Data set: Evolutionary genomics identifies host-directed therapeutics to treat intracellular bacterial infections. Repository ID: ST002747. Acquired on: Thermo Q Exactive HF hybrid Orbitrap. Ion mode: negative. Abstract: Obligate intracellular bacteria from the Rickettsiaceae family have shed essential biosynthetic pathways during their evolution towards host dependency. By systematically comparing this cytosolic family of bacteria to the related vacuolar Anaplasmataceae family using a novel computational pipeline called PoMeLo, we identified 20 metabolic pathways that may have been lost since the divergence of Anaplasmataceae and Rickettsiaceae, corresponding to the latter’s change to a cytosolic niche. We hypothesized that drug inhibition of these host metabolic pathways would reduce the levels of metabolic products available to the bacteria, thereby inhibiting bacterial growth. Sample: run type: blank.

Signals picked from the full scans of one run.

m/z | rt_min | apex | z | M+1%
403.021 | 9.56 | 5.5e4 | - | -
216.928 | 9.57 | 4.7e5 | - | -
351.050 | 9.57 | 7.2e4 | - | -
153.148 | 9.57 | 5.9e4 | - | -
192.023 | 9.57 | 5.7e4 | - | -
434.864 | 9.57 | 5.6e4 | - | -
126.905 | 9.57 | 6.3e5 | - | -
284.167 | 9.57 | 1.6e5 | 1 | 13
322.044 | 9.57 | 6.3e4 | - | -
382.144 | 9.57 | 5.7e4 | - | -
96.952 | 9.59 | 7.5e4 | - | -
198.918 | 9.59 | 6.5e4 | - | -
362.051 | 9.60 | 1.8e5 | - | -
96.986 | 9.60 | 7.2e4 | - | -
96.951 | 9.61 | 7.4e4 | - | -
336.887 | 9.61 | 1.0e5 | - | -
78.959 | 9.62 | 3.5e5 | - | -
232.944 | 9.62 | 1.1e5 | - | -
346.843 | 9.62 | 5.4e4 | - | -
254.991 | 9.64 | 5.7e4 | - | -
284.916 | 9.65 | 9.2e4 | - | -
259.022 | 9.66 | 1.3e5 | - | -
316.853 | 9.66 | 7.1e4 | - | -
164.957 | 9.67 | 5.5e5 | - | -
78.959 | 9.67 | 3.1e5 | - | -
356.999 | 9.67 | 6.0e4 | - | -
505.988 | 9.68 | 5.3e4 | - | -
248.922 | 9.68 | 1.3e5 | - | -
221.903 | 9.68 | 5.1e4 | - | -
181.947 | 9.69 | 1.3e5 | - | -
154.928 | 9.69 | 1.0e5 | - | -
382.550 | 9.69 | 6.9e4 | - | -
213.880 | 9.69 | 6.4e4 | - | -
296.872 | 9.73 | 7.9e4 | - | -
260.916 | 9.74 | 1.0e5 | - | -
200.890 | 9.74 | 7.9e4 | - | -
192.929 | 9.74 | 3.7e5 | 1 | 4
78.959 | 9.74 | 2.2e5 | - | -
146.923 | 9.74 | 2.0e5 | 1 | 6
198.895 | 9.74 | 2.0e5 | - | -
154.905 | 9.74 | 1.1e5 | - | -
266.882 | 9.74 | 9.1e4 | - | -
126.905 | 9.77 | 6.1e5 | - | -
78.959 | 9.81 | 2.2e5 | - | -
126.905 | 9.82 | 6.3e5 | - | -
115.921 | 9.82 | 5.1e5 | - | -
117.929 | 9.83 | 1.3e5 | - | -
175.933 | 9.83 | 5.4e4 | - | -
96.952 | 9.84 | 5.1e4 | - | -
290.968 | 9.85 | 3.2e5 | 1 | 8
388.945 | 9.85 | 8.8e4 | - | -
312.950 | 9.86 | 6.1e4 | - | -
189.931 | 9.86 | 9.1e4 | - | -
78.959 | 9.87 | 2.1e5 | - | -
115.921 | 9.88 | 3.9e5 | - | -
112.937 | 9.88 | 1.9e5 | - | -
129.976 | 9.88 | 5.3e4 | - | -
115.921 | 9.89 | 4.5e5 | - | -
102.957 | 9.89 | 5.8e4 | - | -
258.916 | 9.90 | 7.4e4 | - | -
126.905 | 9.91 | 6.3e5 | - | -
96.960 | 9.92 | 2.5e5 | - | -
146.966 | 9.94 | 2.3e5 | - | -
264.882 | 9.94 | 8.0e4 | - | -
78.959 | 9.96 | 2.0e5 | - | -
181.938 | 9.96 | 1.0e5 | - | -
314.896 | 9.96 | 6.1e4 | - | -
264.873 | 9.97 | 5.2e4 | - | -
126.905 | 9.97 | 7.1e5 | - | -
316.872 | 9.98 | 9.1e4 | - | -
197.885 | 9.98 | 8.5e4 | - | -
232.883 | 9.98 | 7.3e4 | - | -
345.817 | 9.98 | 6.2e4 | - | -
202.997 | 9.98 | 5.1e4 | - | -
196.885 | 9.99 | 5.6e5 | - | -
97.959 | 9.99 | 3.9e5 | - | -
412.843 | 9.99 | 1.9e5 | - | -
260.839 | 9.99 | 1.8e5 | - | -
261.835 | 9.99 | 1.4e5 | - | -
350.810 | 9.99 | 9.6e4 | - | -
138.985 | 9.99 | 8.7e4 | - | -
466.763 | 9.99 | 8.2e4 | - | -
198.919 | 9.99 | 6.6e4 | - | -
170.991 | 9.99 | 6.2e4 | - | -
97.229 | 9.99 | 5.6e4 | - | -
198.927 | 9.99 | 5.2e4 | - | -
96.691 | 9.99 | 5.2e4 | - | -
314.877 | 9.99 | 7.4e5 | - | -
195.927 | 9.99 | 5.4e5 | - | -
346.814 | 9.99 | 4.7e5 | - | -
176.917 | 9.99 | 4.4e5 | - | -
292.895 | 9.99 | 3.9e5 | - | -
276.842 | 9.99 | 2.6e5 | - | -
336.859 | 9.99 | 2.2e5 | - | -
179.882 | 9.99 | 2.2e5 | - | -
348.814 | 9.99 | 2.1e5 | - | -
435.920 | 9.99 | 2.1e5 | - | -
434.826 | 9.99 | 8.6e4 | - | -
174.937 | 9.99 | 8.1e4 | - | -
248.847 | 9.99 | 7.9e4 | - | -
294.852 | 9.99 | 7.7e4 | - | -
257.845 | 9.99 | 7.5e4 | - | -
436.956 | 9.99 | 7.2e4 | - | -
102.020 | 9.99 | 5.5e4 | - | -
188.942 | 9.99 | 5.1e4 | - | -
249.942 | 9.99 | 4.9e4 | - | -
218.905 | 10.00 | 1.6e5 | - | -
237.888 | 10.02 | 3.5e5 | 1 | 11
282.953 | 10.02 | 3.4e5 | - | -
232.931 | 10.02 | 2.8e5 | 1 | 18
229.937 | 10.02 | 1.6e5 | - | -
233.930 | 10.02 | 9.6e4 | - | -
198.885 | 10.02 | 5.2e4 | - | -
194.937 | 10.02 | 4.0e5 | - | -
91.006 | 10.02 | 1.6e5 | - | -
164.947 | 10.02 | 1.6e5 | - | -
346.824 | 10.02 | 5.4e4 | - | -
314.886 | 10.02 | 4.9e4 | - | -
294.862 | 10.03 | 8.4e4 | - | -
336.869 | 10.03 | 5.3e4 | - | -
181.938 | 10.03 | 1.4e5 | - | -
133.014 | 10.03 | 7.3e4 | - | -
186.929 | 10.03 | 5.4e4 | - | -
216.919 | 10.04 | 2.7e5 | - | -
91.019 | 10.05 | 1.9e5 | - | -
314.896 | 10.05 | 6.9e4 | - | -
159.965 | 10.05 | 5.8e4 | - | -
248.922 | 10.06 | 9.8e4 | - | -
91.020 | 10.06 | 2.1e5 | - | -
126.905 | 10.07 | 7.4e5 | - | -
78.959 | 10.07 | 1.6e5 | - | -
196.894 | 10.08 | 2.2e5 | - | -
91.019 | 10.08 | 2.0e5 | - | -
90.987 | 10.08 | 1.6e5 | - | -
176.936 | 10.08 | 8.3e4 | - | -
98.956 | 10.09 | 1.0e5 | - | -
154.928 | 10.09 | 6.2e4 | - | -
78.959 | 10.09 | 1.5e5 | - | -
232.944 | 10.10 | 5.8e4 | - | -
164.957 | 10.11 | 2.8e5 | - | -
194.946 | 10.11 | 2.1e5 | - | -
216.928 | 10.11 | 1.3e5 | - | -
264.882 | 10.12 | 6.3e4 | - | -
87.009 | 10.13 | 3.0e5 | - | -
181.947 | 10.13 | 7.4e4 | - | -
611.145 | 10.17 | 6.1e4 | 1 | 27
126.905 | 10.20 | 7.0e5 | - | -
210.950 | 10.21 | 1.1e5 | - | -
116.929 | 10.22 | 6.7e5 | - | -
146.966 | 10.23 | 1.9e5 | - | -
426.022 | 10.23 | 1.4e5 | - | -
160.976 | 10.23 | 1.2e5 | - | -
226.966 | 10.23 | 9.1e4 | - | -
96.960 | 10.24 | 4.9e5 | - | -
117.929 | 10.24 | 8.3e4 | - | -
126.905 | 10.24 | 6.9e5 | - | -
96.960 | 10.26 | 4.9e5 | - | -
126.905 | 10.28 | 6.7e5 | - | -
601.011 | 10.28 | 2.6e5 | 1 | 21
338.989 | 10.28 | 2.1e5 | - | -
632.947 | 10.28 | 9.2e4 | 1 | 29
64.337 | 10.28 | 7.1e4 | - | -
348.983 | 10.28 | 5.7e4 | 2 | 35
364.958 | 10.28 | 7.2e4 | - | -
315.969 | 10.28 | 6.8e4 | 2 | 21
698.986 | 10.28 | 6.3e4 | - | -
96.960 | 10.30 | 3.3e5 | - | -
126.905 | 10.34 | 6.7e5 | - | -
78.959 | 10.37 | 1.3e5 | - | -
140.986 | 10.37 | 5.3e4 | - | -
242.900 | 10.37 | 4.9e4 | - | -
91.020 | 10.37 | 1.8e5 | - | -
90.988 | 10.38 | 1.9e5 | - | -
126.905 | 10.41 | 7.1e5 | - | -
126.905 | 10.43 | 6.7e5 | - | -
278.899 | 10.45 | 5.0e4 | - | -
294.915 | 10.46 | 5.1e4 | - | -
288.936 | 10.49 | 6.3e4 | - | -
174.912 | 10.49 | 6.5e4 | - | -
372.901 | 10.51 | 1.4e5 | - | -
322.887 | 10.51 | 5.1e4 | - | -
126.905 | 10.51 | 7.1e5 | - | -
175.959 | 10.51 | 1.7e5 | - | -
378.867 | 10.51 | 5.1e4 | - | -
174.998 | 10.52 | 7.2e4 | - | -
356.885 | 10.52 | 5.4e4 | - | -
176.960 | 10.53 | 6.8e4 | - | -
304.914 | 10.53 | 6.7e5 | 1 | 5
173.926 | 10.53 | 2.2e5 | - | -
178.949 | 10.53 | 1.1e5 | - | -
450.844 | 10.53 | 9.0e4 | - | -
208.917 | 10.53 | 7.7e4 | - | -
434.872 | 10.54 | 1.3e5 | - | -
126.905 | 10.54 | 6.8e5 | - | -
326.852 | 10.54 | 5.7e4 | - | -
242.943 | 10.57 | 2.6e5 | 1 | 6
170.871 | 10.57 | 6.6e4 | - | -
129.976 | 10.57 | 6.1e4 | - | -
321.904 | 10.57 | 5.2e4 | - | -
320.886 | 10.57 | 2.9e5 | 1 | 7
